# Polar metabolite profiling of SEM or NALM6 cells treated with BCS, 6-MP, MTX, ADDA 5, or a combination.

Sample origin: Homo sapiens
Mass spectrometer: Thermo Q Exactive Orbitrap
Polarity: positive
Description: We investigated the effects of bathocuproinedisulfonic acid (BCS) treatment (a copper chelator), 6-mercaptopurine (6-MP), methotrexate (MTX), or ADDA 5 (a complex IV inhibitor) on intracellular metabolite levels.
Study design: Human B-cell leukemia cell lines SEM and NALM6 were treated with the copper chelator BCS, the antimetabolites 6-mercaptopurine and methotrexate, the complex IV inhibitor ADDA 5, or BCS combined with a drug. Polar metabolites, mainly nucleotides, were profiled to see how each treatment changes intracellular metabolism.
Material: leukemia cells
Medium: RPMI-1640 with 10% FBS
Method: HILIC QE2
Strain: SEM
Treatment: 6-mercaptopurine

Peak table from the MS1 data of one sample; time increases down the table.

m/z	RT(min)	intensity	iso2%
153.071	9.65	2.0e5	-
71.072	9.65	2.0e5	-
130.045	9.67	8.7e5	-
130.046	9.67	6.9e5	-
148.109	9.67	2.2e5	-
145.050	9.67	2.0e5	-
130.011	9.67	1.7e5	-
331.113	9.67	1.6e5	-
184.061	9.70	1.6e6	-
96.044	9.70	1.2e6	-
216.063	9.70	9.9e5	-
110.057	9.70	7.3e5	-
419.315	9.70	7.0e5	-
222.029	9.70	3.1e5	-
150.027	9.70	2.8e5	-
515.136	9.70	2.6e5	-
80.973	9.70	2.5e5	-
145.069	9.70	2.4e5	-
390.064	9.70	2.0e5	-
433.331	9.70	2.0e5	-
86.096	9.72	8.4e5	-
184.057	9.72	6.0e5	-
604.060	9.72	3.5e5	-
263.049	9.72	2.6e5	-
97.028	9.72	2.2e5	-
88.022	9.72	2.1e5	-
98.984	9.74	1.3e6	-
389.120	9.74	8.1e5	-
427.106	9.74	3.9e5	-
237.108	9.74	3.8e5	-
166.026	9.74	3.2e5	-
174.128	9.74	3.1e5	-
222.097	9.74	2.5e5	-
115.039	9.74	2.1e5	-
164.067	9.74	1.9e5	-
148.074	9.74	1.8e5	-
88.076	9.77	9.4e5	-
83.060	9.77	7.3e5	-
71.073	9.77	4.5e5	-
179.064	9.77	3.1e5	-
516.152	9.77	2.8e5	-
213.160	9.77	2.3e5	-
86.096	9.79	7.6e5	-
368.082	9.79	4.6e5	-
298.096	9.79	3.8e5	-
132.121	9.79	2.9e5	-
220.082	9.82	1.6e6	-
149.023	9.82	1.6e6	-
135.102	9.82	7.3e5	-
80.973	9.82	3.2e5	-
395.160	9.82	2.5e5	-
710.116	9.84	8.0e5	-
176.055	9.84	3.8e5	-
74.024	9.84	2.7e5	-
380.167	9.84	1.8e5	-
88.039	9.87	1.5e6	-
691.137	9.87	6.8e5	-
136.060	9.87	6.7e5	-
116.034	9.87	5.6e5	-
345.105	9.87	1.8e5	-
139.055	9.89	1.1e6	-
184.089	9.89	5.7e5	-
92.046	9.89	2.3e5	-
174.076	9.89	2.0e5	-
76.459	9.89	1.8e5	-
376.026	9.92	3.6e5	-
560.078	9.92	2.3e5	-
311.050	9.92	2.1e5	-
264.054	9.92	1.9e5	-
86.060	9.92	1.7e5	-
159.076	9.92	1.6e5	-
197.092	9.94	3.9e5	-
272.999	9.94	3.5e5	-
584.145	9.94	3.0e5	-
376.098	9.94	2.5e5	-
184.094	9.94	2.4e5	-
430.037	9.94	2.2e5	-
150.055	9.94	2.1e5	-
136.039	9.94	1.8e5	-
130.159	9.94	1.8e5	-
306.075	9.96	1.7e6	-
527.051	9.96	1.5e6	-
437.092	9.96	5.5e5	-
279.082	9.96	4.0e5	-
170.096	9.96	2.4e5	-
323.097	9.96	2.3e5	-
355.011	9.96	1.7e5	-
261.071	9.99	1.4e6	-
321.045	9.99	6.1e5	-
981.142	9.99	5.6e5	24
140.011	9.99	3.3e5	-
330.064	9.99	3.1e5	-
234.097	9.99	3.0e5	-
336.140	9.99	2.8e5	-
660.146	9.99	2.7e5	-
309.079	9.99	2.2e5	-
340.989	9.99	1.8e5	-
72.081	9.99	1.7e5	-
173.021	10.01	1.5e6	-
216.087	10.01	1.1e6	-
397.069	10.01	8.6e5	-
276.090	10.01	5.0e5	-
431.075	10.01	4.9e5	-
398.082	10.01	4.2e5	-
454.118	10.01	3.8e5	-
119.086	10.01	3.7e5	-
379.059	10.01	3.6e5	-
441.059	10.01	3.5e5	-
530.055	10.01	3.0e5	-
195.003	10.01	2.7e5	-
188.103	10.01	1.9e5	-
382.145	10.01	1.8e5	-
180.066	10.04	7.6e5	-
413.064	10.04	7.4e5	-
602.156	10.04	4.5e5	-
277.055	10.04	3.2e5	-
649.093	10.04	2.2e5	-
328.123	10.04	2.2e5	-
214.071	10.06	1.2e6	-
315.080	10.06	4.5e5	-
292.114	10.06	4.1e5	-
198.076	10.06	3.3e5	-
433.091	10.06	2.2e5	-
194.085	10.06	1.9e5	-
203.102	10.06	1.9e5	-
143.034	10.06	1.8e5	-
123.100	10.06	1.6e5	-
448.047	10.09	5.8e5	-
489.114	10.09	4.9e5	-
296.131	10.09	4.6e5	-
953.153	10.09	2.7e5	-
217.090	10.09	1.6e5	-
199.144	10.09	1.5e5	-
162.055	10.11	4.7e5	-
321.054	10.11	4.4e5	-
280.102	10.11	3.7e5	-
187.024	10.11	2.1e5	-
184.065	10.13	1.8e6	-
499.063	10.13	7.6e5	-
391.134	10.13	5.7e5	-
215.103	10.13	5.4e5	-
277.150	10.13	3.7e5	-
262.092	10.13	3.0e5	-
178.123	10.13	2.3e5	-
148.054	10.13	2.1e5	-
319.066	10.13	1.7e5	-
184.067	10.16	1.6e6	-
114.091	10.16	1.1e6	-
205.082	10.16	1.1e6	-
245.113	10.16	1.1e6	-
185.092	10.16	1.0e6	-
302.087	10.16	9.5e5	-
72.044	10.16	5.5e5	-
359.108	10.16	2.3e5	-
273.119	10.16	2.3e5	-
187.071	10.16	2.0e5	-
158.154	10.18	5.3e5	-
166.085	10.18	3.0e5	-
166.014	10.18	2.5e5	-
450.018	10.18	2.4e5	-
166.081	10.21	7.8e5	-
305.097	10.21	7.2e5	-
98.984	10.21	6.3e5	-
259.092	10.21	5.6e5	-
405.008	10.21	4.8e5	-
74.023	10.21	4.3e5	-
175.071	10.21	2.8e5	-
155.082	10.21	1.7e5	-
265.103	10.23	7.3e5	-
72.044	10.23	7.3e5	-
652.052	10.23	2.7e5	-
184.099	10.23	2.2e5	-
630.070	10.26	9.8e5	-
773.151	10.26	7.2e5	-
341.097	10.26	3.6e5	-
625.114	10.26	2.9e5	-
212.055	10.26	2.4e5	-
422.036	10.26	2.1e5	-
306.263	10.26	1.9e5	-
181.061	10.26	1.8e5	-
138.055	10.28	1.6e6	-
167.068	10.28	1.3e6	-
276.118	10.28	6.5e5	-
310.113	10.28	5.0e5	-
615.153	10.28	4.2e5	-
426.991	10.28	3.3e5	-
292.102	10.28	2.9e5	-
324.059	10.28	2.6e5	-
384.093	10.28	2.6e5	-
103.039	10.28	2.2e5	-
256.093	10.28	2.2e5	-
129.066	10.28	1.8e5	-
338.062	10.28	1.8e5	-
342.102	10.28	1.7e5	-
386.119	10.28	1.6e5	-
177.087	10.30	1.4e6	-
415.080	10.30	1.2e6	-
224.076	10.30	1.2e6	-
429.059	10.30	5.4e5	-
545.049	10.30	4.8e5	-
233.077	10.30	4.7e5	-
385.070	10.30	4.0e5	-
126.055	10.30	3.7e5	-
215.055	10.30	2.7e5	-
299.087	10.30	2.7e5	-
447.070	10.30	2.6e5	-
166.096	10.30	2.4e5	-
335.108	10.30	2.2e5	-
267.090	10.30	1.9e5	-
86.060	10.30	1.9e5	-
417.113	10.30	1.7e5	-
178.159	10.30	1.7e5	-
223.092	10.30	1.7e5	-
303.082	10.33	1.1e6	-
239.066	10.33	9.1e5	-
431.093	10.33	6.1e5	-
449.104	10.33	4.3e5	-
168.065	10.33	4.1e5	-
274.055	10.33	3.8e5	-
287.087	10.33	3.4e5	-
347.108	10.33	3.3e5	-
461.103	10.33	2.8e5	-
272.076	10.33	2.7e5	-
149.071	10.33	2.6e5	-
127.050	10.33	2.5e5	-
238.092	10.33	2.5e5	-
227.066	10.33	2.1e5	-
302.098	10.33	1.9e5	-
194.055	10.33	1.9e5	-
577.090	10.33	1.8e5	-
274.092	10.33	1.7e5	-
254.087	10.35	6.2e5	-
235.092	10.35	3.9e5	-
235.056	10.35	3.5e5	-
188.055	10.35	2.9e5	-
90.055	10.35	2.6e5	-
410.073	10.35	2.6e5	-
446.093	10.35	2.5e5	-
307.065	10.35	2.4e5	-
228.050	10.35	2.1e5	-
116.034	10.35	2.0e5	-
167.045	10.35	2.0e5	-
194.066	10.35	2.0e5	-
226.034	10.35	1.8e5	-
360.092	10.35	1.7e5	-
533.146	10.35	1.6e5	-
343.076	10.35	1.6e5	-
324.092	10.38	1.1e6	-
351.103	10.38	1.1e6	-
451.119	10.38	1.0e6	-
228.071	10.38	7.4e5	-
365.069	10.38	7.2e5	-
131.034	10.38	7.0e5	-
356.129	10.38	6.2e5	-
301.066	10.38	5.5e5	-
132.029	10.38	5.2e5	-
215.016	10.38	5.0e5	-
309.092	10.38	4.6e5	-
360.113	10.38	4.3e5	-
323.108	10.38	3.9e5	-
757.087	10.38	3.4e5	-
335.097	10.38	3.4e5	-
259.056	10.38	3.3e5	-
463.119	10.38	3.2e5	-
245.065	10.38	2.9e5	-
279.159	10.38	2.9e5	-
379.097	10.38	2.9e5	-
348.070	10.38	2.6e5	-
364.087	10.38	2.6e5	-
211.045	10.38	2.3e5	-
433.039	10.38	2.3e5	-
110.024	10.38	2.2e5	-
143.045	10.38	2.2e5	-
100.039	10.38	2.1e5	-
170.045	10.38	1.9e5	-
375.103	10.38	1.9e5	-
317.097	10.38	1.9e5	-
323.060	10.38	1.8e5	-
487.140	10.38	1.8e5	-
531.157	10.38	1.7e5	-
276.071	10.40	1.3e6	-
266.087	10.40	1.3e6	-
156.029	10.40	1.1e6	-
128.034	10.40	1.0e6	-
112.039	10.40	7.6e5	-
338.119	10.40	7.5e5	-
203.066	10.40	7.2e5	-
173.056	10.40	6.8e5	-
285.071	10.40	6.7e5	-
248.076	10.40	6.4e5	-
365.118	10.40	5.6e5	-
129.018	10.40	4.5e5	-
286.055	10.40	4.3e5	-
215.066	10.40	4.3e5	-
175.024	10.40	4.1e5	-
268.102	10.40	4.1e5	-
314.050	10.40	3.6e5	-
433.108	10.40	3.5e5	-
197.045	10.40	3.4e5	-
216.050	10.40	3.3e5	-
126.019	10.40	3.0e5	-
214.035	10.40	2.8e5	-
197.056	10.40	2.2e5	-
644.102	10.40	2.2e5	-
326.108	10.40	2.1e5	-
377.118	10.40	2.1e5	-
153.066	10.40	2.1e5	-
148.067	10.40	2.1e5	-
338.341	10.40	1.8e5	-
380.082	10.40	1.6e5	-
257.076	10.43	1.4e6	-
368.082	10.43	1.3e6	-
402.087	10.43	1.0e6	-
171.113	10.43	8.5e5	-
146.045	10.43	7.8e5	-
407.042	10.43	5.8e5	-
234.061	10.43	5.4e5	-
157.013	10.43	5.0e5	-
428.083	10.43	4.6e5	-
155.045	10.43	4.5e5	-
425.054	10.43	3.4e5	-
421.108	10.43	3.2e5	-
376.098	10.43	3.1e5	-
177.066	10.43	2.9e5	-
419.093	10.43	2.5e5	-
256.030	10.43	2.4e5	-
396.113	10.43	2.3e5	-
240.050	10.43	2.3e5	-
393.113	10.43	2.2e5	-
268.045	10.43	2.1e5	-
381.113	10.43	2.1e5	-
373.087	10.43	2.0e5	-
141.041	10.43	1.9e5	-
124.039	10.43	1.7e5	-
263.076	10.43	1.7e5	-
410.129	10.43	1.6e5	-
213.048	10.45	1.2e6	-
164.055	10.45	1.1e6	-
258.061	10.45	7.2e5	-
354.102	10.45	6.9e5	-
351.043	10.45	5.1e5	-
307.077	10.45	4.8e5	-
358.097	10.45	3.8e5	-
290.050	10.45	3.5e5	-
200.056	10.45	3.2e5	-
113.023	10.45	3.0e5	-
217.082	10.45	2.7e5	-
186.062	10.45	2.7e5	-
452.103	10.45	2.4e5	-
144.029	10.45	2.3e5	-
406.038	10.45	2.2e5	-
491.089	10.45	2.1e5	-
187.071	10.45	2.1e5	-
426.124	10.45	2.0e5	-
315.082	10.45	2.0e5	-
469.130	10.45	1.9e5	-
414.060	10.45	1.8e5	-
397.108	10.45	1.8e5	-
190.107	10.45	1.6e5	-
194.085	10.45	1.6e5	-
363.054	10.47	5.6e5	-
344.058	10.47	4.7e5	-
305.050	10.47	4.4e5	-
247.056	10.47	3.9e5	-
154.050	10.47	3.5e5	-
277.066	10.47	3.2e5	-
378.102	10.47	3.0e5	-
236.124	10.47	3.0e5	-
137.046	10.47	2.3e5	-
496.093	10.47	2.1e5	-
284.097	10.47	2.0e5	-
255.061	10.47	2.0e5	-
310.124	10.47	1.7e5	-
273.071	10.50	7.7e5	-
248.124	10.50	6.5e5	-
290.087	10.50	5.7e5	-
160.060	10.50	5.3e5	-
182.045	10.50	3.0e5	-
394.108	10.50	2.4e5	-
409.108	10.50	2.3e5	-
171.040	10.50	2.1e5	-
285.094	10.50	2.0e5	-
460.119	10.50	1.9e5	-
206.066	10.52	9.2e5	-
367.098	10.52	7.1e5	-
415.119	10.52	5.8e5	-
384.077	10.52	5.3e5	-
141.018	10.52	4.2e5	-
164.103	10.52	3.7e5	-
251.087	10.52	3.3e5	-
297.101	10.52	2.8e5	-
383.092	10.52	2.2e5	-
576.131	10.52	2.0e5	-
232.043	10.52	1.8e5	-
210.040	10.52	1.8e5	-
560.135	10.52	1.8e5	-
312.092	10.52	1.6e5	-
168.029	10.55	1.4e6	-
226.056	10.55	1.3e6	-
158.045	10.55	9.7e5	-
